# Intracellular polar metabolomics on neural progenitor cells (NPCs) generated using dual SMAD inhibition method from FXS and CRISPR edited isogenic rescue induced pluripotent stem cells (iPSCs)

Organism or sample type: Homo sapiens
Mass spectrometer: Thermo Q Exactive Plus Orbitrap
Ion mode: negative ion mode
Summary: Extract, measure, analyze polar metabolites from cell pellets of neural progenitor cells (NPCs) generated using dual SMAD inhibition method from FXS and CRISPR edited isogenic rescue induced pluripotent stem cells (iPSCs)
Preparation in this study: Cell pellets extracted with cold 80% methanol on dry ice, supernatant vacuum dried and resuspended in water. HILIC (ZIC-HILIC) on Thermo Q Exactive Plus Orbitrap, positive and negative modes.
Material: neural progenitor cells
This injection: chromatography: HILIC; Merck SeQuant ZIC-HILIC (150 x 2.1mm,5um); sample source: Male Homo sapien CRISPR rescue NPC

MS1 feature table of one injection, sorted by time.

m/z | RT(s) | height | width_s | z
158.054 | 229 | 9.0e4 | 7 | -
106.036 | 229 | 8.4e4 | 9 | -
218.104 | 229 | 8.1e4 | 24 | -
125.071 | 229 | 7.6e4 | 9 | -
157.086 | 229 | 7.5e4 | 46 | -
220.083 | 229 | 7.3e4 | 4 | -
84.044 | 229 | 7.3e4 | 17 | -
179.034 | 229 | 7.0e4 | 47 | -
134.053 | 229 | 6.8e4 | 6 | -
155.070 | 229 | 6.8e4 | 11 | -
120.065 | 231 | 4.7e5 | 221 | -
164.034 | 231 | 6.6e4 | 16 | -
165.018 | 231 | 6.2e4 | 24 | -
114.934 | 232 | 6.8e4 | 20 | -
154.983 | 233 | 1.6e5 | 96 | -
145.013 | 233 | 1.2e5 | 11 | -
136.990 | 235 | 3.0e5 | 17 | -
100.984 | 236 | 1.1e5 | 82 | -
115.029 | 238 | 1.1e5 | 30 | -
190.061 | 238 | 7.8e4 | 13 | -
94.976 | 238 | 7.7e4 | 43 | -
106.036 | 238 | 7.7e4 | 10 | -
174.041 | 238 | 7.5e4 | 14 | -
187.081 | 238 | 7.1e4 | 19 | -
149.071 | 238 | 6.8e4 | 10 | -
201.041 | 238 | 6.4e4 | 6 | -
128.941 | 239 | 2.0e5 | 13 | -
121.059 | 239 | 7.3e4 | 6 | -
186.041 | 239 | 7.1e4 | 24 | -
178.073 | 239 | 6.9e4 | 11 | -
164.034 | 239 | 6.6e4 | 9 | -
106.048 | 239 | 6.3e4 | 9 | -
112.984 | 241 | 5.7e5 | 113 | -
76.003 | 241 | 3.5e5 | 13 | -
286.912 | 241 | 1.8e5 | 88 | -
100.998 | 241 | 1.6e5 | 4 | -
115.050 | 241 | 1.3e5 | 42 | -
94.040 | 241 | 1.2e5 | 13 | -
207.088 | 241 | 1.0e5 | 43 | -
162.022 | 241 | 9.0e4 | 22 | -
